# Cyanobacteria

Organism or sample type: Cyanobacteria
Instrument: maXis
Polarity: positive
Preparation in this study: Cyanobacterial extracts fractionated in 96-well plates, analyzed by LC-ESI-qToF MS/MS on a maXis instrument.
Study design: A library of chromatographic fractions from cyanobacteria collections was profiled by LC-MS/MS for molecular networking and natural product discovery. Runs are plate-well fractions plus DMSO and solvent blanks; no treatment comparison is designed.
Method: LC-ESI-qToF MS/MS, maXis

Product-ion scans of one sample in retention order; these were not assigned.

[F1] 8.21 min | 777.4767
m/z: 85.904 intensity: 59
m/z: 158.965 intensity: 53
m/z: 223.202 intensity: 65
m/z: 362.932 intensity: 79
m/z: 509.275 intensity: 246
m/z: 510.279 intensity: 116
m/z: 511.290 intensity: 66
m/z: 577.437 intensity: 66
m/z: 775.475 intensity: 56
m/z: 777.476 intensity: 999

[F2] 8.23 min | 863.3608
m/z: 395.170 intensity: 84
m/z: 481.207 intensity: 113
m/z: 567.236 intensity: 79
m/z: 665.344 intensity: 84
m/z: 721.292 intensity: 89
m/z: 795.485 intensity: 182
m/z: 796.487 intensity: 151
m/z: 797.504 intensity: 74
m/z: 817.472 intensity: 196
m/z: 863.359 intensity: 999

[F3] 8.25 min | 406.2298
m/z: 263.121 intensity: 263
m/z: 272.125 intensity: 484
m/z: 273.133 intensity: 165
m/z: 307.159 intensity: 495
m/z: 325.170 intensity: 403
m/z: 326.160 intensity: 174
m/z: 335.161 intensity: 605
m/z: 335.661 intensity: 513
m/z: 343.179 intensity: 383
m/z: 397.226 intensity: 999

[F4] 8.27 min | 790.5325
m/z: 309.242 intensity: 92
m/z: 325.232 intensity: 85
m/z: 357.148 intensity: 87
m/z: 397.151 intensity: 157
m/z: 451.309 intensity: 67
m/z: 509.271 intensity: 105
m/z: 581.294 intensity: 93
m/z: 595.308 intensity: 89
m/z: 665.352 intensity: 999
m/z: 666.347 intensity: 118

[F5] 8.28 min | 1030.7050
m/z: 158.964 intensity: 53
m/z: 226.952 intensity: 78
m/z: 331.259 intensity: 49
m/z: 511.311 intensity: 48
m/z: 547.331 intensity: 44
m/z: 849.477 intensity: 41
m/z: 964.411 intensity: 47
m/z: 998.679 intensity: 70
m/z: 999.678 intensity: 56
m/z: 1030.698 intensity: 999

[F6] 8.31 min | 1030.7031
m/z: 129.985 intensity: 82
m/z: 158.967 intensity: 160
m/z: 226.954 intensity: 87
m/z: 668.188 intensity: 84
m/z: 685.453 intensity: 85
m/z: 777.508 intensity: 97
m/z: 800.568 intensity: 90
m/z: 959.257 intensity: 92
m/z: 998.681 intensity: 128
m/z: 1030.701 intensity: 999

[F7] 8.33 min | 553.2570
m/z: 179.112 intensity: 90
m/z: 190.089 intensity: 78
m/z: 203.118 intensity: 93
m/z: 263.160 intensity: 103
m/z: 307.163 intensity: 81
m/z: 376.293 intensity: 81
m/z: 386.301 intensity: 75
m/z: 525.364 intensity: 205
m/z: 551.443 intensity: 81
m/z: 553.256 intensity: 999

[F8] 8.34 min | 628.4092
m/z: 226.963 intensity: 98
m/z: 233.168 intensity: 94
m/z: 311.255 intensity: 94
m/z: 324.848 intensity: 102
m/z: 366.268 intensity: 121
m/z: 448.184 intensity: 102
m/z: 467.372 intensity: 128
m/z: 604.226 intensity: 119
m/z: 614.363 intensity: 94
m/z: 628.409 intensity: 999

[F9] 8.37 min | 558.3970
m/z: 100.077 intensity: 259
m/z: 120.084 intensity: 245
m/z: 162.095 intensity: 290
m/z: 253.139 intensity: 245
m/z: 261.121 intensity: 236
m/z: 320.288 intensity: 232
m/z: 445.173 intensity: 205
m/z: 525.364 intensity: 611
m/z: 526.355 intensity: 241
m/z: 558.395 intensity: 999

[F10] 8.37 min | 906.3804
m/z: 395.164 intensity: 72
m/z: 453.173 intensity: 66
m/z: 471.186 intensity: 58
m/z: 739.317 intensity: 65
m/z: 806.838 intensity: 60
m/z: 815.330 intensity: 66
m/z: 903.368 intensity: 96
m/z: 903.895 intensity: 107
m/z: 904.384 intensity: 84
m/z: 906.376 intensity: 999

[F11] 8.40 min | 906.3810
m/z: 677.777 intensity: 90
m/z: 811.352 intensity: 98
m/z: 870.368 intensity: 114
m/z: 870.869 intensity: 126
m/z: 871.378 intensity: 89
m/z: 871.867 intensity: 81
m/z: 903.387 intensity: 160
m/z: 903.859 intensity: 94
m/z: 903.884 intensity: 97
m/z: 906.375 intensity: 999

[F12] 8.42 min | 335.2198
m/z: 223.099 intensity: 87
m/z: 239.233 intensity: 106
m/z: 276.216 intensity: 93
m/z: 294.232 intensity: 108
m/z: 295.193 intensity: 151
m/z: 303.234 intensity: 76
m/z: 313.201 intensity: 136
m/z: 331.215 intensity: 203
m/z: 333.245 intensity: 72
m/z: 335.219 intensity: 999

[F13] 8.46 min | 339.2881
m/z: 193.052 intensity: 70
m/z: 267.112 intensity: 69
m/z: 276.722 intensity: 95
m/z: 279.242 intensity: 118
m/z: 295.184 intensity: 130
m/z: 296.192 intensity: 110
m/z: 296.234 intensity: 73
m/z: 304.219 intensity: 83
m/z: 320.744 intensity: 79
m/z: 339.286 intensity: 999

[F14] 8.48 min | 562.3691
m/z: 171.114 intensity: 79
m/z: 210.111 intensity: 70
m/z: 228.041 intensity: 65
m/z: 390.300 intensity: 66
m/z: 434.230 intensity: 67
m/z: 531.329 intensity: 73
m/z: 551.366 intensity: 90
m/z: 559.393 intensity: 149
m/z: 560.394 intensity: 87
m/z: 562.366 intensity: 999

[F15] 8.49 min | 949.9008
m/z: 226.953 intensity: 94
m/z: 347.257 intensity: 89
m/z: 401.111 intensity: 78
m/z: 481.193 intensity: 96
m/z: 653.277 intensity: 76
m/z: 763.315 intensity: 74
m/z: 768.329 intensity: 112
m/z: 825.398 intensity: 72
m/z: 947.407 intensity: 117
m/z: 949.899 intensity: 999

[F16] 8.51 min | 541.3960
m/z: 171.176 intensity: 351
m/z: 232.128 intensity: 395
m/z: 236.122 intensity: 365
m/z: 328.209 intensity: 418
m/z: 404.982 intensity: 380
m/z: 432.226 intensity: 365
m/z: 433.840 intensity: 395
m/z: 476.998 intensity: 455
m/z: 511.393 intensity: 500
m/z: 541.392 intensity: 999

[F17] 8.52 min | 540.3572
m/z: 183.045 intensity: 74
m/z: 197.067 intensity: 91
m/z: 297.191 intensity: 80
m/z: 298.169 intensity: 80
m/z: 417.247 intensity: 100
m/z: 445.295 intensity: 75
m/z: 499.217 intensity: 82
m/z: 529.872 intensity: 157
m/z: 537.836 intensity: 75
m/z: 540.356 intensity: 999

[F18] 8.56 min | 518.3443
m/z: 140.070 intensity: 68
m/z: 144.080 intensity: 67
m/z: 232.125 intensity: 61
m/z: 235.132 intensity: 66
m/z: 300.144 intensity: 59
m/z: 359.227 intensity: 60
m/z: 515.355 intensity: 137
m/z: 515.391 intensity: 151
m/z: 516.355 intensity: 71
m/z: 518.341 intensity: 999

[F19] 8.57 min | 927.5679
m/z: 226.952 intensity: 178
m/z: 441.277 intensity: 120
m/z: 495.556 intensity: 134
m/z: 511.282 intensity: 150
m/z: 552.317 intensity: 120
m/z: 657.357 intensity: 120
m/z: 673.343 intensity: 152
m/z: 923.012 intensity: 173
m/z: 925.597 intensity: 164
m/z: 927.560 intensity: 999

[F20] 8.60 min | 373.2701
m/z: 269.152 intensity: 51
m/z: 271.976 intensity: 64
m/z: 288.681 intensity: 50
m/z: 300.917 intensity: 51
m/z: 317.169 intensity: 50
m/z: 333.918 intensity: 52
m/z: 339.714 intensity: 55
m/z: 371.167 intensity: 72
m/z: 371.256 intensity: 128
m/z: 373.269 intensity: 999

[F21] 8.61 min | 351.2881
m/z: 277.222 intensity: 67
m/z: 305.261 intensity: 69
m/z: 311.296 intensity: 81
m/z: 331.302 intensity: 71
m/z: 333.281 intensity: 82
m/z: 347.260 intensity: 88
m/z: 349.179 intensity: 124
m/z: 349.263 intensity: 93
m/z: 349.305 intensity: 66
m/z: 351.288 intensity: 999

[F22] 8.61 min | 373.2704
m/z: 132.105 intensity: 65
m/z: 184.980 intensity: 66
m/z: 221.103 intensity: 65
m/z: 265.253 intensity: 61
m/z: 271.196 intensity: 61
m/z: 307.162 intensity: 62
m/z: 340.701 intensity: 68
m/z: 354.807 intensity: 62
m/z: 371.167 intensity: 143
m/z: 373.270 intensity: 999

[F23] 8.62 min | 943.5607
m/z: 519.206 intensity: 209
m/z: 520.203 intensity: 174
m/z: 657.343 intensity: 158
m/z: 729.366 intensity: 518
m/z: 730.374 intensity: 326
m/z: 771.412 intensity: 167
m/z: 789.415 intensity: 167
m/z: 940.470 intensity: 175
m/z: 941.462 intensity: 166
m/z: 943.560 intensity: 999

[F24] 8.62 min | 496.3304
m/z: 210.116 intensity: 68
m/z: 254.146 intensity: 68
m/z: 279.167 intensity: 75
m/z: 344.764 intensity: 72
m/z: 472.239 intensity: 71
m/z: 485.845 intensity: 83
m/z: 487.269 intensity: 73
m/z: 494.432 intensity: 78
m/z: 494.566 intensity: 904
m/z: 496.328 intensity: 999

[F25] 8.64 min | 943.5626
m/z: 347.094 intensity: 220
m/z: 363.091 intensity: 276
m/z: 519.205 intensity: 199
m/z: 609.369 intensity: 171
m/z: 657.342 intensity: 215
m/z: 673.294 intensity: 181
m/z: 729.367 intensity: 846
m/z: 730.368 intensity: 342
m/z: 940.449 intensity: 191
m/z: 943.557 intensity: 999

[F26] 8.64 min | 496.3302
m/z: 158.967 intensity: 75
m/z: 177.129 intensity: 74
m/z: 270.280 intensity: 72
m/z: 373.708 intensity: 91
m/z: 431.912 intensity: 97
m/z: 457.040 intensity: 91
m/z: 480.237 intensity: 84
m/z: 494.384 intensity: 74
m/z: 494.565 intensity: 999
m/z: 496.327 intensity: 610

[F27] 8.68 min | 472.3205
m/z: 154.174 intensity: 89
m/z: 158.997 intensity: 159
m/z: 201.116 intensity: 93
m/z: 222.840 intensity: 93
m/z: 285.078 intensity: 97
m/z: 286.104 intensity: 113
m/z: 336.159 intensity: 109
m/z: 355.170 intensity: 93
m/z: 470.273 intensity: 95
m/z: 472.316 intensity: 999

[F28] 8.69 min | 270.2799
m/z: 157.897 intensity: 57
m/z: 158.967 intensity: 123
m/z: 221.846 intensity: 59
m/z: 232.889 intensity: 66
m/z: 254.940 intensity: 61
m/z: 270.280 intensity: 999

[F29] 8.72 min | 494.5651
m/z: 110.099 intensity: 67
m/z: 158.962 intensity: 75
m/z: 208.094 intensity: 73
m/z: 217.083 intensity: 87
m/z: 221.148 intensity: 70
m/z: 261.124 intensity: 72
m/z: 312.084 intensity: 84
m/z: 388.326 intensity: 99
m/z: 464.274 intensity: 69
m/z: 494.567 intensity: 999

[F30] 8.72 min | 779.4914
m/z: 311.255 intensity: 131
m/z: 456.346 intensity: 254
m/z: 457.345 intensity: 185
m/z: 495.288 intensity: 216
m/z: 497.285 intensity: 113
m/z: 509.276 intensity: 201
m/z: 511.284 intensity: 229
m/z: 527.277 intensity: 133
m/z: 777.471 intensity: 626
m/z: 779.488 intensity: 999

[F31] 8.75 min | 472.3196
m/z: 145.040 intensity: 87
m/z: 162.996 intensity: 88
m/z: 183.134 intensity: 88
m/z: 199.067 intensity: 88
m/z: 291.188 intensity: 97
m/z: 303.255 intensity: 83
m/z: 347.284 intensity: 110
m/z: 401.710 intensity: 101
m/z: 463.262 intensity: 81
m/z: 472.316 intensity: 999

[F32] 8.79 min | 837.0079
m/z: 177.155 intensity: 547
m/z: 226.952 intensity: 704
m/z: 243.113 intensity: 536
m/z: 362.925 intensity: 631
m/z: 378.028 intensity: 558
m/z: 424.882 intensity: 999
m/z: 456.334 intensity: 967
m/z: 501.202 intensity: 568
m/z: 641.756 intensity: 547
m/z: 669.083 intensity: 652

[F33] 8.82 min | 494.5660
m/z: 163.113 intensity: 70
m/z: 196.080 intensity: 71
m/z: 221.138 intensity: 67
m/z: 288.928 intensity: 117
m/z: 289.930 intensity: 82
m/z: 433.278 intensity: 68
m/z: 455.705 intensity: 78
m/z: 464.801 intensity: 71
m/z: 472.226 intensity: 68
m/z: 494.565 intensity: 999

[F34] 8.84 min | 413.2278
m/z: 150.057 intensity: 16
m/z: 156.137 intensity: 14
m/z: 157.146 intensity: 18
m/z: 235.133 intensity: 14
m/z: 236.046 intensity: 14
m/z: 289.158 intensity: 16
m/z: 298.317 intensity: 15
m/z: 302.143 intensity: 14
m/z: 316.702 intensity: 15
m/z: 413.228 intensity: 999

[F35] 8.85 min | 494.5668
m/z: 201.141 intensity: 101
m/z: 202.119 intensity: 84
m/z: 226.949 intensity: 79
m/z: 288.925 intensity: 117
m/z: 299.273 intensity: 82
m/z: 306.973 intensity: 79
m/z: 371.178 intensity: 101
m/z: 410.762 intensity: 84
m/z: 480.417 intensity: 79
m/z: 494.565 intensity: 999

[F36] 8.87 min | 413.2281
m/z: 82.917 intensity: 14
m/z: 149.139 intensity: 14
m/z: 157.146 intensity: 15
m/z: 161.974 intensity: 12
m/z: 180.181 intensity: 15
m/z: 202.130 intensity: 13
m/z: 229.200 intensity: 14
m/z: 347.250 intensity: 17
m/z: 367.225 intensity: 14
m/z: 413.227 intensity: 999

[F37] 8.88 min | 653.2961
m/z: 479.237 intensity: 111
m/z: 493.256 intensity: 145
m/z: 537.246 intensity: 268
m/z: 548.242 intensity: 99
m/z: 552.271 intensity: 390
m/z: 553.271 intensity: 124
m/z: 554.274 intensity: 124
m/z: 579.248 intensity: 111
m/z: 651.451 intensity: 189
m/z: 653.296 intensity: 999

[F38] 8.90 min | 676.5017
m/z: 226.253 intensity: 99
m/z: 238.252 intensity: 243
m/z: 244.226 intensity: 119
m/z: 256.263 intensity: 373
m/z: 464.440 intensity: 111
m/z: 482.455 intensity: 675
m/z: 483.460 intensity: 282
m/z: 500.467 intensity: 999
m/z: 501.466 intensity: 428
m/z: 676.500 intensity: 443

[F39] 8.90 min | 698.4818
m/z: 250.043 intensity: 61
m/z: 416.293 intensity: 64
m/z: 456.342 intensity: 73
m/z: 462.342 intensity: 61
m/z: 519.400 intensity: 110
m/z: 522.447 intensity: 428
m/z: 523.456 intensity: 225
m/z: 657.716 intensity: 67
m/z: 695.453 intensity: 79
m/z: 698.481 intensity: 999

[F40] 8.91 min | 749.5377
m/z: 328.202 intensity: 100
m/z: 351.251 intensity: 87
m/z: 360.239 intensity: 82
m/z: 449.651 intensity: 90
m/z: 477.228 intensity: 82
m/z: 612.205 intensity: 82
m/z: 612.328 intensity: 90
m/z: 676.384 intensity: 82
m/z: 747.507 intensity: 170
m/z: 749.534 intensity: 999

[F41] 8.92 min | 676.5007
m/z: 226.251 intensity: 92
m/z: 238.253 intensity: 240
m/z: 256.263 intensity: 170
m/z: 482.456 intensity: 498
m/z: 483.461 intensity: 163
m/z: 500.468 intensity: 999
m/z: 501.467 intensity: 509
m/z: 502.470 intensity: 98
m/z: 658.504 intensity: 114
m/z: 676.502 intensity: 220

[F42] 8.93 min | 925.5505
m/z: 155.092 intensity: 102
m/z: 238.141 intensity: 109
m/z: 475.154 intensity: 112
m/z: 547.434 intensity: 107
m/z: 657.348 intensity: 102
m/z: 922.009 intensity: 999
m/z: 923.020 intensity: 393
m/z: 923.688 intensity: 131
m/z: 924.024 intensity: 145
m/z: 925.551 intensity: 613

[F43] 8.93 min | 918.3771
m/z: 73.989 intensity: 781
m/z: 149.061 intensity: 749
m/z: 158.964 intensity: 749
m/z: 251.198 intensity: 718
m/z: 345.029 intensity: 765
m/z: 419.090 intensity: 718
m/z: 720.816 intensity: 999
m/z: 877.739 intensity: 875
m/z: 889.360 intensity: 843
m/z: 897.430 intensity: 812

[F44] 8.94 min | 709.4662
m/z: 115.074 intensity: 68
m/z: 159.125 intensity: 69
m/z: 297.214 intensity: 78
m/z: 301.217 intensity: 119
m/z: 313.276 intensity: 84
m/z: 475.387 intensity: 69
m/z: 568.828 intensity: 81
m/z: 705.513 intensity: 153
m/z: 706.511 intensity: 175
m/z: 709.463 intensity: 999

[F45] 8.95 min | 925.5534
m/z: 495.569 intensity: 68
m/z: 657.356 intensity: 81
m/z: 658.344 intensity: 67
m/z: 671.324 intensity: 79
m/z: 728.416 intensity: 65
m/z: 763.498 intensity: 86
m/z: 765.499 intensity: 66
m/z: 922.013 intensity: 332
m/z: 923.013 intensity: 178
m/z: 925.547 intensity: 999

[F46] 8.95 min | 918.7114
m/z: 226.952 intensity: 696
m/z: 237.110 intensity: 741
m/z: 243.942 intensity: 741
m/z: 255.159 intensity: 711
m/z: 401.121 intensity: 681
m/z: 401.942 intensity: 696
m/z: 430.937 intensity: 802
m/z: 639.148 intensity: 741
m/z: 914.721 intensity: 696
m/z: 915.449 intensity: 999

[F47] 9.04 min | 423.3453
m/z: 167.041 intensity: 90
m/z: 257.230 intensity: 118
m/z: 314.196 intensity: 93
m/z: 363.179 intensity: 86
m/z: 367.182 intensity: 90
m/z: 368.743 intensity: 95
m/z: 373.727 intensity: 106
m/z: 385.246 intensity: 110
m/z: 418.113 intensity: 105
m/z: 423.346 intensity: 999

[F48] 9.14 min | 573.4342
m/z: 123.046 intensity: 103
m/z: 283.227 intensity: 83
m/z: 347.292 intensity: 73
m/z: 369.149 intensity: 72
m/z: 375.191 intensity: 84
m/z: 538.462 intensity: 73
m/z: 570.358 intensity: 77
m/z: 571.312 intensity: 97
m/z: 571.354 intensity: 107
m/z: 573.433 intensity: 999

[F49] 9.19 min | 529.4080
m/z: 137.093 intensity: 107
m/z: 215.060 intensity: 114
m/z: 216.858 intensity: 126
m/z: 226.951 intensity: 145
m/z: 316.805 intensity: 118
m/z: 363.106 intensity: 107
m/z: 419.184 intensity: 101
m/z: 491.216 intensity: 109
m/z: 526.321 intensity: 141
m/z: 529.403 intensity: 999

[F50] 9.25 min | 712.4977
m/z: 443.206 intensity: 30
m/z: 536.466 intensity: 418
m/z: 537.464 intensity: 261
m/z: 538.466 intensity: 54
m/z: 539.463 intensity: 44
m/z: 574.832 intensity: 31
m/z: 578.466 intensity: 36
m/z: 666.488 intensity: 31
m/z: 669.921 intensity: 30
m/z: 712.494 intensity: 999

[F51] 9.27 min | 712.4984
m/z: 518.463 intensity: 11
m/z: 536.464 intensity: 283
m/z: 537.466 intensity: 89
m/z: 538.469 intensity: 31
m/z: 539.477 intensity: 12
m/z: 578.465 intensity: 14
m/z: 671.518 intensity: 11
m/z: 709.979 intensity: 16
m/z: 710.496 intensity: 15
m/z: 712.496 intensity: 999

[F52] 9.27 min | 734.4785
m/z: 186.887 intensity: 89
m/z: 447.295 intensity: 103
m/z: 518.285 intensity: 87
m/z: 674.448 intensity: 116
m/z: 716.461 intensity: 172
m/z: 730.477 intensity: 132
m/z: 730.969 intensity: 186
m/z: 731.476 intensity: 191
m/z: 731.985 intensity: 100
m/z: 734.476 intensity: 999

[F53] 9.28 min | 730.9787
m/z: 137.109 intensity: 204
m/z: 338.273 intensity: 222
m/z: 426.474 intensity: 211
m/z: 533.328 intensity: 215
m/z: 658.118 intensity: 215
m/z: 684.918 intensity: 207
m/z: 727.462 intensity: 230
m/z: 728.487 intensity: 449
m/z: 729.468 intensity: 275
m/z: 730.976 intensity: 999

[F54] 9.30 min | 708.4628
m/z: 175.127 intensity: 116
m/z: 226.950 intensity: 125
m/z: 393.254 intensity: 116
m/z: 472.904 intensity: 116
m/z: 536.464 intensity: 718
m/z: 537.468 intensity: 163
m/z: 553.210 intensity: 123
m/z: 705.511 intensity: 125
m/z: 705.972 intensity: 207
m/z: 708.461 intensity: 999

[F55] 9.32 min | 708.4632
m/z: 144.078 intensity: 160
m/z: 221.144 intensity: 152
m/z: 262.192 intensity: 136
m/z: 282.173 intensity: 150
m/z: 380.737 intensity: 152
m/z: 536.466 intensity: 390
m/z: 705.291 intensity: 179
m/z: 705.498 intensity: 264
m/z: 706.544 intensity: 142
m/z: 708.463 intensity: 999

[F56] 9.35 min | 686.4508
m/z: 135.002 intensity: 69
m/z: 219.971 intensity: 71
m/z: 433.293 intensity: 80
m/z: 478.452 intensity: 80
m/z: 496.468 intensity: 174
m/z: 514.479 intensity: 139
m/z: 683.430 intensity: 100
m/z: 683.979 intensity: 85
m/z: 684.413 intensity: 72
m/z: 686.450 intensity: 999

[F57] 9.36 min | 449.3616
m/z: 184.888 intensity: 66
m/z: 189.045 intensity: 69
m/z: 226.949 intensity: 69
m/z: 243.939 intensity: 53
m/z: 256.263 intensity: 63
m/z: 354.417 intensity: 61
m/z: 380.167 intensity: 56
m/z: 381.288 intensity: 51
m/z: 447.347 intensity: 103
m/z: 449.362 intensity: 999

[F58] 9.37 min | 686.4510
m/z: 160.113 intensity: 67
m/z: 226.950 intensity: 86
m/z: 244.229 intensity: 106
m/z: 270.281 intensity: 90
m/z: 343.092 intensity: 67
m/z: 496.474 intensity: 114
m/z: 514.483 intensity: 107
m/z: 672.505 intensity: 92
m/z: 684.470 intensity: 90
m/z: 686.452 intensity: 999

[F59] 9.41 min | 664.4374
m/z: 210.117 intensity: 32
m/z: 223.816 intensity: 28
m/z: 396.243 intensity: 33
m/z: 430.906 intensity: 36
m/z: 505.590 intensity: 34
m/z: 585.699 intensity: 33
m/z: 661.482 intensity: 32
m/z: 661.965 intensity: 68
m/z: 662.457 intensity: 79
m/z: 664.437 intensity: 999

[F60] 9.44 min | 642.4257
m/z: 158.964 intensity: 47
m/z: 217.967 intensity: 47
m/z: 304.899 intensity: 48
m/z: 309.688 intensity: 57
m/z: 437.183 intensity: 49
m/z: 609.088 intensity: 49
m/z: 639.937 intensity: 84
m/z: 640.269 intensity: 51
m/z: 640.436 intensity: 59
m/z: 642.421 intensity: 999
